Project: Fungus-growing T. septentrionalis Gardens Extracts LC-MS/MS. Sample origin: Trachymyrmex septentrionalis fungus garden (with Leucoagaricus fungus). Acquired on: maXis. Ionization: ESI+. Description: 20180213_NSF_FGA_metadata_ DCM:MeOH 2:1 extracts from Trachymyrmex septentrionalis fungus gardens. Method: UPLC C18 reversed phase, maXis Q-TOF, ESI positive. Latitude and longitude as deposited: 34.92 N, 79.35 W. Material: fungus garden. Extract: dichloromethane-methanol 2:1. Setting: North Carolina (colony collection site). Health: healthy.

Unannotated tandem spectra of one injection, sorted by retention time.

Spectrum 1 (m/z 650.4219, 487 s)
# m/z|intensidad
590.3979|100
650.4150|55
284.1468|40
568.4183|27
591.4070|27
396.2764|26
184.0750|19
648.4829|16
529.2272|15
345.1721|15

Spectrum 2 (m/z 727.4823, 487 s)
# m/z|intensidad
727.4883|100
552.5131|27
551.5054|22
725.4290|16
147.0507|10
553.5081|9
552.5685|9
118.0669|9
121.0983|8
219.0980|8

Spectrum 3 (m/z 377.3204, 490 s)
# m/z|intensidad
157.1006|100
377.3165|61
159.1139|53
251.1790|13
253.1968|13
131.0836|10
171.1147|8
213.1643|8
149.1354|8
197.1306|8

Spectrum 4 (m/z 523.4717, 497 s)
# m/z|intensidad
137.1320|100
123.1159|97
110.1019|56
109.1104|43
121.1055|39
133.1015|39
267.1115|35
193.1971|33
138.1383|31
223.1184|30

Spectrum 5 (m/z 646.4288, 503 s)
# m/z|intensidad
646.4227|100
586.4041|31
262.1418|15
280.1525|15
234.1471|15
534.2942|14
587.4095|14
474.2810|13
526.3724|8
644.4004|8

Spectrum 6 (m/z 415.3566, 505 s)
# m/z|intensidad
415.3533|100
159.1156|50
379.3419|34
221.2296|31
147.1143|30
171.1198|30
397.3584|28
133.1066|24
163.1107|23
213.1595|22

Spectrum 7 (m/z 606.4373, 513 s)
# m/z|intensidad
276.1588|100
434.2874|62
606.4380|60
336.1822|59
258.1501|47
235.1333|44
322.1632|39
177.0902|37
234.1525|24
277.1594|18

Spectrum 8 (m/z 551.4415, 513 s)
# m/z|intensidad
243.1360|100
225.1256|93
355.2600|63
337.2466|59
467.3816|52
197.1275|40
551.4379|36
226.1251|35
309.2576|32
356.2536|26

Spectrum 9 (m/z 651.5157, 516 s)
# m/z|intensidad
651.5163|100
339.2523|24
335.2575|14
426.2136|5
115.0850|5
538.3242|4
649.4682|4
539.3334|4
494.3449|4
427.2095|3

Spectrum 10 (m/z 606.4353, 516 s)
# m/z|intensidad
276.1614|100
217.1185|64
434.2942|64
258.1513|58
336.1816|47
606.4438|46
235.1327|41
189.1307|25
604.3967|22
259.1455|20

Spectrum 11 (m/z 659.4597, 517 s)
# m/z|intensidad
659.4681|100
599.4440|39
657.4307|22
547.3278|18
269.1465|18
333.1334|16
381.2690|12
600.4517|12
353.2058|11
577.4668|11

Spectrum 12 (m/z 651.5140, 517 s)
# m/z|intensidad
651.5145|100
339.2476|17
539.3273|9
369.3178|8
436.2818|5
150.1256|5
141.0278|5
379.3366|5
244.1383|5
327.2260|4

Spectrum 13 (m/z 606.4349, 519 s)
# m/z|intensidad
322.1657|100
606.4399|46
434.2892|30
276.1540|24
304.1543|17
323.1716|15
388.2925|12
435.2805|9
147.0414|7
235.1381|7

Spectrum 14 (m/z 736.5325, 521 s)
# m/z|intensidad
736.5375|100
184.0723|3
482.3066|2
734.4790|2
733.4959|2
198.9766|2
674.4669|2
491.2675|2
523.4688|2
574.4738|2

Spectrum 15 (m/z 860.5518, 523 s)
# m/z|intensidad
860.5552|100
800.5264|14
360.1883|9
184.0727|9
858.5602|8
378.2070|8
358.1681|7
486.2744|7
800.5665|7
217.0962|7

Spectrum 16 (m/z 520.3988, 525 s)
# m/z|intensidad
250.1426|100
520.3958|44
296.1491|26
191.1073|25
278.1382|18
232.1281|12
190.1200|12
408.2797|10
251.1463|9
173.0937|7

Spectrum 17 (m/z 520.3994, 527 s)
# m/z|intensidad
250.1425|100
296.1477|36
251.1478|25
278.1402|24
191.1048|24
190.1204|23
520.3925|20
232.1335|20
149.0926|15
209.1144|13

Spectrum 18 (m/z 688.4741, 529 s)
# m/z|intensidad
688.4800|100
628.4576|27
686.4572|12
251.0907|12
516.3282|9
308.1460|8
629.4658|7
280.1541|7
309.1543|6
262.1401|5

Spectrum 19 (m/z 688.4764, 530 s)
# m/z|intensidad
688.4758|100
628.4522|31
308.1509|18
516.3303|17
251.0907|12
629.4465|11
262.1371|8
576.3577|8
686.4689|7
216.1358|7

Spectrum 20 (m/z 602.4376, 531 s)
# m/z|intensidad
602.4363|100
490.3182|38
600.4222|17
491.3170|13
488.2975|10
378.1901|9
288.2230|5
492.3134|4
332.1881|4
376.1832|4

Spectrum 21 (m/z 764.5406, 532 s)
# m/z|intensidad
705.5023|100
579.3578|63
706.5050|46
580.3610|19
327.0752|18
453.2317|16
707.5070|13
727.4795|11
305.1491|11
719.5123|8

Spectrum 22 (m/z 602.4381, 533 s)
# m/z|intensidad
602.4396|100
490.3150|30
600.4299|21
488.2956|10
378.1920|9
491.3192|9
376.1797|3
600.3733|3
133.1062|3
135.0440|3

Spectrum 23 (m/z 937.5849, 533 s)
# m/z|intensidad
937.5924|100
681.3426|6
659.3521|5
934.6184|4
217.0980|3
147.0411|3
336.2616|3
436.3143|3
428.2419|3
429.0988|3

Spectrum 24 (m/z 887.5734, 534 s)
# m/z|intensidad
887.5703|100
195.0033|16
645.3511|13
646.3378|8
885.5515|5
217.1068|4
591.2322|4
241.1554|4
376.1203|3
487.2257|3

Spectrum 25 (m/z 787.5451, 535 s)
# m/z|intensidad
787.5425|100
184.0699|48
727.5130|34
705.5386|23
377.1640|20
675.4376|16
728.5245|16
344.2711|13
784.5489|12
185.0763|12

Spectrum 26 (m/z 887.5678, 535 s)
# m/z|intensidad
887.5549|100
717.4633|30
194.9978|20
283.0213|19
716.4340|17
119.0896|16
184.0743|15
430.2478|14
180.0264|14
124.0822|13

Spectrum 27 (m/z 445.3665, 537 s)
# m/z|intensidad
445.3731|100
159.1159|35
395.3655|34
161.1331|33
319.3006|31
119.0846|28
179.1484|24
189.1606|23
147.1183|23
175.0783|21

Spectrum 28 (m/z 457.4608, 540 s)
# m/z|intensidad
95.0853|100
123.1148|37
165.1631|28
179.1134|26
403.4098|21
175.0779|19
138.1270|18
274.1436|16
347.3705|15
137.1310|15

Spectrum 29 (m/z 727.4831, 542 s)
# m/z|intensidad
727.4850|100
391.2508|18
521.3855|10
522.4058|10
233.1243|10
195.1022|9
551.5052|9
624.4694|8
724.4859|8
472.2805|8

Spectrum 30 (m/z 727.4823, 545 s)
# m/z|intensidad
727.4774|100
551.4989|18
447.1497|13
336.1932|13
552.5069|12
119.0870|12
465.3337|11
466.3354|10
335.1934|10
109.0980|7
